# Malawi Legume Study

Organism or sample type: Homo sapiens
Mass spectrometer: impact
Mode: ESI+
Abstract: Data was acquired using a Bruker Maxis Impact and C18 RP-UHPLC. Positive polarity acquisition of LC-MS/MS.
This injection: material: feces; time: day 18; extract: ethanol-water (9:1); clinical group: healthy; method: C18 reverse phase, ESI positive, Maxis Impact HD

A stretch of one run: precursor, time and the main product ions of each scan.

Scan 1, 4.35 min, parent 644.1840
m/z 80.0517 (159) 87.0405 (193) 89.0563 (841) 102.0637 (315) 117.0862 (104) 124.0760 (364) 133.0807 (1000) 144.0720 (153) 146.0884 (345) 155.0930 (190) 166.0838 (126) 168.1000 (176) 177.1058 (682) 188.0958 (127) 190.1134 (114) 199.1187 (215) 221.1301 (314) 265.1544 (100).

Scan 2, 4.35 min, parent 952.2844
m/z 80.0522 (106) 87.0398 (175) 89.0558 (802) 102.0631 (93) 117.0878 (88) 124.0758 (208) 133.0815 (1000) 146.0887 (134) 177.1049 (390) 199.1189 (88) 243.1422 (150) 265.1581 (212) 309.1795 (219) 357.2674 (97) 441.2566 (88) 516.3041 (99) 908.1768 (101) 952.2736 (294).

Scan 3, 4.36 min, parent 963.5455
m/z 89.0570 (774) 102.0634 (350) 124.0756 (231) 133.0809 (1000) 146.0873 (197) 168.0982 (171) 177.1042 (547) 199.1125 (357) 221.1320 (272) 243.1389 (140) 265.1519 (326) 357.2607 (158) 397.2546 (549) 428.2475 (135) 606.2480 (142) 960.7818 (145) 961.5270 (282) 962.0237 (218).

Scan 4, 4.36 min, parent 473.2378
m/z 80.0522 (78) 89.0551 (250) 102.0617 (158) 124.0737 (93) 133.0796 (140) 135.1116 (116) 161.1227 (67) 177.1067 (74) 189.1580 (71) 195.1395 (78) 199.1158 (70) 214.0980 (61) 221.1310 (171) 275.1852 (58) 357.2621 (1000) 358.2697 (234) 359.2717 (68) 375.2758 (104).

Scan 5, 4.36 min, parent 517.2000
m/z 80.0515 (210) 89.0537 (687) 102.0612 (486) 124.0764 (509) 133.0814 (918) 142.9320 (1000) 146.0876 (151) 155.0932 (230) 166.0796 (193) 175.0778 (163) 177.1071 (311) 188.1011 (227) 207.0454 (183) 212.1250 (158) 233.0572 (163) 277.0928 (153) 508.8712 (158) 517.2011 (504).

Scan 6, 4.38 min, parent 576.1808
m/z 80.0512 (294) 87.0403 (184) 89.0559 (998) 102.0634 (401) 117.0842 (93) 124.0759 (469) 133.0804 (1000) 144.0713 (193) 146.0877 (309) 155.0927 (253) 166.0826 (153) 168.1010 (169) 177.1048 (645) 188.0953 (180) 199.1177 (171) 210.1084 (106) 221.1288 (228) 254.1347 (85).

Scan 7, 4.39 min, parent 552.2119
m/z 80.0524 (371) 87.0415 (287) 89.0560 (903) 102.0637 (519) 111.0686 (153) 124.0756 (438) 133.0815 (1000) 146.0892 (456) 168.1032 (192) 177.1053 (831) 221.1298 (216) 395.2129 (297) 413.2230 (689) 431.2322 (174) 493.1720 (183) 511.1841 (301) 529.1959 (841) 530.2002 (330).

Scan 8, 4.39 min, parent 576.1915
m/z 80.0516 (231) 87.0404 (168) 89.0562 (855) 102.0639 (486) 124.0768 (561) 131.0650 (85) 133.0810 (1000) 144.0727 (134) 146.0889 (510) 155.0935 (212) 166.0865 (137) 168.1010 (184) 177.1058 (543) 188.0978 (111) 190.1131 (88) 199.1197 (193) 210.1089 (104) 221.1322 (268).

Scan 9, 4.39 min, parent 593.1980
m/z 80.0517 (286) 87.0398 (182) 89.0563 (946) 102.0644 (301) 117.0861 (100) 124.0768 (487) 133.0809 (1000) 146.0891 (327) 155.0942 (184) 166.0837 (125) 168.1007 (263) 177.1058 (572) 188.0960 (142) 190.1136 (128) 199.1192 (158) 221.1313 (281) 265.1551 (114) 343.1529 (104).

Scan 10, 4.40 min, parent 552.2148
m/z 80.0511 (138) 89.0560 (439) 102.0643 (340) 124.0774 (336) 133.0830 (628) 144.0723 (177) 146.0889 (156) 155.0935 (177) 177.1084 (332) 199.1207 (180) 221.1343 (135) 395.2149 (153) 413.2263 (292) 431.2359 (199) 493.1778 (199) 511.1912 (171) 529.2001 (1000) 530.2012 (271).

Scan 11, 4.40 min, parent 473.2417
m/z 80.0490 (60) 89.0566 (201) 102.0655 (157) 133.0803 (76) 149.1260 (124) 161.1274 (64) 163.1447 (90) 181.1147 (58) 195.1293 (54) 196.1376 (53) 205.0942 (58) 261.1787 (55) 275.1933 (152) 315.3885 (88) 357.2118 (53) 357.2667 (1000) 358.2726 (337) 375.2804 (135).

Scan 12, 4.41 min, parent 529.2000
m/z 80.0516 (179) 87.0406 (238) 89.0566 (1000) 102.0644 (554) 124.0757 (687) 133.0820 (929) 134.0853 (88) 144.0747 (217) 146.0891 (308) 155.0959 (204) 166.0841 (178) 174.0649 (111) 177.1061 (533) 188.1014 (132) 199.1183 (221) 207.0449 (101) 221.1307 (174) 235.7904 (137).

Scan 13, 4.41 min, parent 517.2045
m/z 80.0516 (277) 87.0416 (154) 89.0572 (1000) 90.0591 (127) 102.0650 (380) 111.0690 (243) 124.0774 (329) 133.0815 (788) 134.0840 (154) 142.9329 (532) 146.0907 (405) 155.0951 (199) 162.1091 (169) 168.1051 (140) 177.1045 (305) 188.0949 (125) 199.1189 (136) 517.2054 (199).

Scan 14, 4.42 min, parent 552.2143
m/z 80.0512 (147) 89.0565 (596) 102.0648 (201) 124.0766 (197) 133.0814 (411) 144.0728 (123) 155.0964 (113) 166.0862 (198) 177.1069 (354) 199.1181 (124) 221.1276 (108) 395.2137 (141) 413.2254 (352) 431.2367 (207) 493.1792 (154) 511.1857 (262) 529.1988 (1000) 530.2012 (241).

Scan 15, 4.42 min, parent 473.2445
m/z 121.0981 (40) 124.0764 (42) 133.0811 (40) 147.1117 (41) 193.1168 (45) 209.1396 (44) 215.1700 (40) 275.1957 (45) 357.2693 (1000) 358.2716 (299) 359.2753 (83) 375.2791 (131) 449.2816 (40).

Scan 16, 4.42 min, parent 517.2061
m/z 89.0563 (677) 102.0642 (312) 124.0772 (183) 133.0810 (927) 142.9336 (1000) 146.0901 (264) 162.1083 (194) 177.1087 (382) 188.0939 (152) 199.1190 (149) 254.1356 (146) 416.2295 (124) 429.9748 (132) 437.1845 (157) 437.2589 (180) 492.1964 (121) 515.3783 (169) 517.2065 (520).

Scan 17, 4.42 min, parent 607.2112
m/z 80.0522 (194) 87.0412 (170) 89.0572 (860) 102.0649 (325) 124.0768 (474) 133.0811 (1000) 144.0717 (129) 146.0899 (437) 155.0946 (303) 166.0844 (130) 168.1017 (165) 177.1067 (590) 188.0989 (149) 190.1155 (152) 199.1202 (191) 221.1330 (224) 232.1239 (148) 243.1447 (139).

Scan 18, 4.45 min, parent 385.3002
m/z 85.0622 (62) 129.0890 (93) 131.0839 (69) 135.1141 (59) 145.0981 (66) 147.1134 (106) 159.1042 (59) 185.1288 (68) 201.1608 (112) 202.1662 (59) 215.1691 (76) 227.1740 (65) 239.1262 (57) 255.2022 (98) 297.2563 (56) 349.2804 (60) 367.2936 (107) 385.3002 (1000).

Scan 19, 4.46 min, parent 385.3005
m/z 107.0825 (90) 129.0873 (106) 146.0989 (137) 159.1129 (139) 160.1194 (109) 171.1131 (101) 187.1440 (167) 189.1668 (97) 201.1573 (132) 219.0714 (87) 235.7353 (97) 253.1819 (87) 255.2068 (106) 323.2661 (106) 349.2841 (127) 367.2987 (101) 368.3030 (113) 385.3008 (1000).

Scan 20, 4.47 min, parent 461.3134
m/z 80.0536 (44) 136.9185 (47) 167.0436 (50) 177.1053 (41) 211.1432 (63) 239.0094 (61) 248.1126 (43) 252.1841 (43) 265.1917 (43) 349.2317 (58) 382.0236 (44) 385.6537 (41) 409.2574 (58) 414.0355 (49) 422.1136 (52) 432.0955 (49) 441.3064 (56) 461.3107 (1000).

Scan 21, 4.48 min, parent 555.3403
m/z 80.0533 (165) 89.0584 (225) 102.0658 (156) 133.0825 (465) 146.0898 (276) 155.0942 (167) 166.0901 (154) 177.1075 (267) 355.2550 (842) 356.2568 (286) 373.2648 (1000) 374.2678 (319) 413.2276 (319) 431.2285 (149) 511.1997 (182) 517.2017 (131) 529.2004 (615) 530.2079 (328).

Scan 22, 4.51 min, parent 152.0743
m/z 97.0266 (220) 98.9841 (101) 99.9452 (182) 120.0560 (226) 128.0149 (145) 129.0033 (176) 129.0596 (1000) 137.9768 (176) 138.0203 (107) 138.0672 (145) 140.0132 (182) 141.0695 (176) 142.0556 (157) 147.0266 (120) 150.0738 (264).

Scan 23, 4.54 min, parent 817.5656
m/z 355.2551 (1000) 356.2580 (262) 373.2659 (559) 374.2682 (134) 799.5534 (56) 817.5635 (200).

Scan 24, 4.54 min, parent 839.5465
m/z 355.2543 (111) 356.2590 (72) 431.2678 (1000) 432.2709 (243) 433.2729 (47) 449.2774 (60) 839.5443 (229).

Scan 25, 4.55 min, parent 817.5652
m/z 337.2455 (55) 355.2562 (1000) 356.2596 (308) 373.2655 (628) 374.2692 (134) 391.2729 (47) 799.5543 (72) 800.5624 (53) 817.5655 (233).

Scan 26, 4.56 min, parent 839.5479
m/z 355.2572 (85) 356.2585 (43) 431.2673 (1000) 432.2718 (354) 449.2768 (94) 839.5455 (251).

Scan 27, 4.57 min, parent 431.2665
m/z 85.0289 (33) 133.0229 (16) 145.0980 (17) 147.0832 (21) 162.1093 (17) 180.0950 (18) 181.1163 (16) 194.1165 (17) 215.1732 (22) 226.0063 (20) 242.1355 (16) 306.1141 (19) 355.2578 (121) 356.2605 (34) 381.3083 (20) 413.2695 (21) 415.3145 (21) 431.2701 (1000).

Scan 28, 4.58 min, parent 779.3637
m/z 263.0714 (54) 276.1502 (47) 288.2525 (47) 299.1346 (79) 364.8745 (56) 365.1312 (488) 366.1410 (782) 367.1374 (87) 368.1520 (61) 385.1789 (72) 460.0250 (49) 479.2281 (53) 487.1962 (85) 489.2039 (1000) 490.2097 (224) 518.7574 (49) 592.4364 (49) 624.2351 (60).

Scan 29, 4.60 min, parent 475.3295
m/z 123.0525 (101) 140.0665 (119) 164.0721 (59) 183.1123 (75) 211.1514 (59) 266.1177 (69) 284.1955 (59) 302.1976 (79) 306.0896 (55) 337.1197 (57) 354.9882 (57) 357.2635 (57) 418.0643 (61) 436.0193 (57) 454.8104 (57) 473.2623 (57) 473.3054 (109) 475.3280 (1000).

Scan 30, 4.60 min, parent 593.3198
m/z 102.0661 (77) 124.0757 (109) 133.0847 (105) 144.0740 (67) 177.1093 (68) 180.0988 (1000) 181.1032 (141) 190.1161 (82) 303.1648 (881) 304.1679 (170) 343.1589 (877) 344.1624 (187) 468.2393 (138) 469.2465 (94) 511.1965 (71) 573.2706 (89) 591.3021 (366) 593.3251 (281).

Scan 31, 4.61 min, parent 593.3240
m/z 89.0575 (124) 120.0749 (53) 164.0686 (76) 177.1060 (52) 180.0988 (1000) 181.1005 (64) 301.1445 (187) 302.1525 (72) 303.1627 (987) 304.1672 (176) 343.1593 (587) 344.1606 (200) 345.1713 (97) 468.2439 (223) 469.2439 (77) 573.2647 (99) 591.3102 (185) 593.3217 (150).

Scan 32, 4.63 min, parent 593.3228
m/z 124.0768 (91) 164.0682 (94) 166.0827 (48) 168.1036 (51) 177.1101 (63) 180.0984 (719) 301.1490 (168) 302.1463 (102) 303.1633 (1000) 304.1662 (191) 305.1748 (59) 343.1573 (476) 344.1594 (72) 466.2277 (61) 468.2387 (154) 511.1957 (69) 591.3115 (292) 593.3226 (143).

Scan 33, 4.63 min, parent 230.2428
m/z 76.0203 (66) 81.0733 (92) 85.0976 (66) 133.1024 (80) 142.9927 (57) 182.9441 (72) 184.1271 (66) 189.0033 (80) 193.1122 (60) 213.0882 (77) 222.0248 (57) 230.2443 (1000).

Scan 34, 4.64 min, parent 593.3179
m/z 89.0581 (59) 124.0760 (55) 164.0668 (78) 177.1091 (68) 180.0985 (717) 181.1019 (73) 301.1464 (81) 303.1641 (1000) 304.1682 (139) 343.1590 (225) 344.1628 (120) 468.2430 (175) 555.2632 (52) 573.2634 (47) 591.3074 (281) 593.3173 (151).

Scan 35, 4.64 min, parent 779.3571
m/z 133.0811 (48) 134.0945 (46) 224.9401 (61) 227.1178 (46) 265.1634 (51) 308.0822 (57) 320.1324 (46) 327.1342 (47) 348.1271 (95) 357.2771 (69) 365.1323 (622) 366.1371 (667) 366.2347 (47) 367.1385 (209) 489.2017 (1000) 490.2085 (361) 491.2134 (106) 665.1350 (48).

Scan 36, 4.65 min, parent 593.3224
m/z 124.0733 (58) 180.0982 (716) 181.1006 (73) 303.1643 (1000) 304.1670 (173) 343.1579 (172) 344.1650 (92) 468.2410 (153) 593.3226 (249).

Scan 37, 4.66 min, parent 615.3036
m/z 87.0423 (85) 133.0814 (103) 146.0524 (151) 180.1013 (145) 202.0797 (744) 313.1458 (923) 314.1453 (173) 315.1501 (86) 325.1469 (402) 326.1452 (120) 395.2125 (104) 413.2294 (295) 431.2432 (122) 493.1871 (123) 511.1938 (469) 529.2076 (101) 613.3016 (88) 615.3014 (1000).

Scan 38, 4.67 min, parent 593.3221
m/z 124.0732 (62) 180.0980 (698) 181.1017 (73) 303.1640 (1000) 304.1674 (189) 343.1591 (127) 344.1642 (60) 468.2402 (168) 469.2422 (58) 593.3226 (217).

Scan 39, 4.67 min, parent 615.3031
m/z 146.0527 (52) 172.9417 (42) 180.0997 (134) 202.0796 (308) 303.1662 (124) 313.1464 (626) 314.1479 (135) 325.1451 (294) 326.1454 (58) 365.1306 (50) 395.2164 (47) 413.2331 (88) 490.2258 (75) 491.2219 (45) 493.1832 (49) 511.1887 (129) 529.2095 (61) 615.3036 (1000).

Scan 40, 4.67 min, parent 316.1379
m/z 124.0721 (156) 149.0527 (240) 178.0497 (92) 179.0885 (51) 180.0971 (1000) 181.1010 (73) 196.0623 (128) 204.0297 (72) 222.0346 (113) 240.0496 (285) 246.1549 (56) 255.1557 (62) 258.0623 (147) 303.1641 (284) 304.1677 (79) 316.1425 (123).

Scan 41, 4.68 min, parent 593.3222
m/z 124.0733 (51) 180.0982 (604) 181.1014 (67) 303.1642 (1000) 304.1677 (183) 343.1592 (114) 344.1636 (63) 468.2408 (164) 469.2421 (42) 593.3216 (248).

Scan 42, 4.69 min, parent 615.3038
m/z 146.0542 (54) 180.0982 (77) 190.0842 (57) 202.0794 (354) 303.1646 (120) 313.1461 (613) 314.1522 (73) 325.1487 (300) 326.1481 (51) 401.0883 (58) 413.2242 (135) 431.2302 (111) 490.2198 (97) 493.1841 (52) 511.1938 (135) 512.2009 (80) 529.2069 (48) 615.3047 (1000).

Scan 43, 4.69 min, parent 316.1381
m/z 124.0723 (133) 149.0578 (138) 166.0835 (59) 180.0980 (1000) 181.0796 (62) 181.1080 (99) 204.0271 (97) 222.0400 (76) 240.0495 (272) 241.0564 (53) 242.0622 (55) 254.0718 (50) 255.1570 (108) 258.0586 (213) 303.1600 (154).

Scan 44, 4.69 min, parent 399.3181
m/z 119.0900 (106) 121.0949 (95) 133.0952 (100) 145.0988 (215) 149.1290 (100) 159.1169 (184) 161.1124 (82) 161.1290 (97) 185.1295 (115) 199.1403 (131) 225.1592 (153) 255.2033 (120) 257.2143 (108) 381.3103 (1000) 382.3011 (124) 383.2808 (99) 397.2265 (91) 399.3170 (484).

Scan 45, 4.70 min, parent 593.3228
m/z 124.0725 (62) 164.0673 (46) 180.0981 (685) 181.1008 (83) 303.1640 (1000) 304.1675 (186) 343.1588 (128) 344.1665 (71) 468.2410 (164) 469.2440 (45) 593.3218 (243).

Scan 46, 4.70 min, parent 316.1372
m/z 120.0773 (194) 124.0726 (241) 135.1114 (100) 138.0886 (185) 149.0557 (688) 150.0229 (115) 150.0575 (126) 160.0682 (85) 180.0976 (1000) 181.0959 (121) 193.1554 (88) 214.0742 (256) 222.0337 (124) 240.0530 (282) 256.2611 (150) 258.0628 (191) 263.0102 (94) 303.1635 (421).

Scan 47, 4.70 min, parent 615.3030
m/z 133.0831 (105) 172.9387 (212) 190.9495 (98) 195.9558 (106) 202.0789 (291) 313.1462 (633) 314.1478 (133) 325.1455 (370) 395.2181 (149) 396.2210 (118) 413.2301 (388) 431.2417 (252) 493.1845 (185) 511.1911 (510) 512.2019 (116) 529.2029 (144) 552.2078 (116) 615.3058 (1000).

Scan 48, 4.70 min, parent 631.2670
m/z 89.0565 (143) 133.0844 (301) 140.9938 (137) 150.8059 (120) 177.1034 (310) 231.9919 (111) 240.0535 (132) 258.1003 (111) 303.1680 (146) 347.1246 (538) 348.1255 (155) 359.1208 (132) 365.1326 (474) 366.1279 (137) 401.1285 (164) 432.2434 (126) 569.1465 (132) 631.2674 (1000).

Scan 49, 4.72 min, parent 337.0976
m/z 85.0871 (62) 124.0743 (124) 160.0426 (85) 180.0976 (505) 196.0569 (132) 204.0303 (75) 222.0404 (173) 240.0491 (85) 258.0622 (196) 260.8785 (64) 279.1072 (73) 303.1637 (384) 309.0703 (66) 313.2122 (85) 316.1388 (446) 318.1585 (94) 327.0117 (66) 337.0961 (1000).

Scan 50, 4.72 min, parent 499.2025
m/z 122.9372 (72) 133.0973 (75) 142.9357 (1000) 144.0979 (92) 145.0485 (75) 183.1316 (114) 192.9076 (72) 269.1723 (89) 313.2641 (86) 357.2869 (89) 365.3163 (72) 406.1446 (81) 416.6842 (75) 420.2162 (122) 459.1207 (83) 461.3324 (94) 464.2777 (97) 477.0856 (81).

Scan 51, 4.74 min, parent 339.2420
m/z 93.0305 (53) 97.0991 (49) 133.0328 (59) 180.0956 (125) 185.1309 (53) 227.1236 (68) 239.1712 (53) 259.0635 (59) 280.9224 (53) 289.8692 (51) 293.0374 (53) 297.0965 (59) 303.1562 (68) 305.0957 (53) 320.6729 (70) 329.1299 (51) 337.0964 (1000) 339.2441 (85).

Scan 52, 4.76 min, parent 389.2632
m/z 121.1017 (564) 132.0953 (423) 149.1319 (667) 177.1217 (654) 180.0964 (551) 237.1699 (718) 257.1476 (692) 335.2212 (449) 335.3892 (692) 342.8031 (436) 353.2468 (974) 354.1280 (474) 355.2629 (769) 371.2503 (1000) 373.1185 (410) 381.7126 (577) 387.2651 (487) 387.2921 (500).

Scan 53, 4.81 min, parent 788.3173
m/z 142.9346 (114) 163.0246 (104) 168.0381 (132) 170.0887 (126) 273.1188 (95) 297.1262 (151) 299.1335 (126) 343.1544 (117) 464.1574 (114) 464.2077 (1000) 465.1703 (155) 465.2115 (183) 468.1519 (237) 480.1476 (98) 588.2874 (142) 589.2914 (129) 645.2177 (98) 669.3047 (98).

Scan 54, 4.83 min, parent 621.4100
m/z 212.9112 (97) 245.9338 (133) 247.9263 (135) 288.9299 (144) 290.9231 (112) 309.9489 (154) 329.9472 (116) 331.9478 (211) 351.9547 (128) 393.9626 (134) 411.9700 (97) 413.9694 (179) 455.9799 (128) 475.9844 (186) 477.9742 (207) 539.9960 (523) 558.0030 (153) 621.4074 (1000).

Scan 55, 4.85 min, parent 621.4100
m/z 89.0569 (60) 243.9366 (57) 245.9279 (83) 247.9285 (75) 267.9382 (69) 287.9429 (75) 289.9385 (63) 290.9189 (54) 291.9326 (53) 331.9473 (79) 393.9612 (79) 413.9683 (73) 455.9822 (115) 475.9842 (106) 477.9811 (101) 539.9976 (205) 558.0064 (92) 621.4092 (1000).

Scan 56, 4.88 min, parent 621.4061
m/z 133.0838 (66) 212.9115 (68) 245.9364 (101) 246.9155 (83) 248.9155 (73) 269.9332 (74) 285.9456 (69) 287.9436 (108) 289.9341 (76) 331.9449 (67) 349.9567 (65) 351.9527 (90) 393.9663 (129) 415.9576 (63) 475.9799 (85) 477.9784 (184) 539.9962 (416) 621.4064 (1000).

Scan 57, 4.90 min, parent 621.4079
m/z 212.9103 (133) 243.9357 (164) 245.9341 (277) 247.9258 (244) 267.9364 (153) 269.9291 (122) 287.9413 (150) 289.9405 (186) 291.9378 (124) 351.9551 (155) 393.9645 (190) 413.9681 (142) 455.9810 (132) 477.9813 (245) 540.0012 (506) 540.9946 (117) 558.0030 (158) 621.4075 (1000).

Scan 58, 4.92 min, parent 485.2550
m/z 162.0092 (43) 162.1081 (1000) 163.1130 (72) 191.0859 (61) 405.9513 (46) 424.0771 (41) 424.1822 (49) 426.1871 (92) 427.1819 (54) 431.0903 (46) 461.0695 (41) 465.3243 (46) 485.2620 (252).

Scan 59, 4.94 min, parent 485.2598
m/z 133.0569 (52) 144.1034 (56) 162.1093 (1000) 299.1228 (64) 299.2543 (76) 314.1468 (68) 324.1526 (93) 336.9874 (56) 401.7635 (60) 418.8758 (64) 424.1276 (54) 426.2058 (76) 430.7763 (68) 435.7672 (72) 452.8653 (66) 471.0201 (62) 483.3068 (78) 485.2589 (318).

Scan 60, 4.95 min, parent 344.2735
m/z 85.0264 (339) 107.9669 (78) 139.0853 (69) 145.0982 (56) 155.1406 (73) 162.1192 (86) 183.1660 (91) 197.9171 (58) 218.0882 (54) 249.1054 (60) 253.1504 (60) 255.0284 (58) 280.1725 (121) 285.1976 (134) 294.0211 (91) 303.0719 (65) 342.2624 (93) 344.2722 (1000).
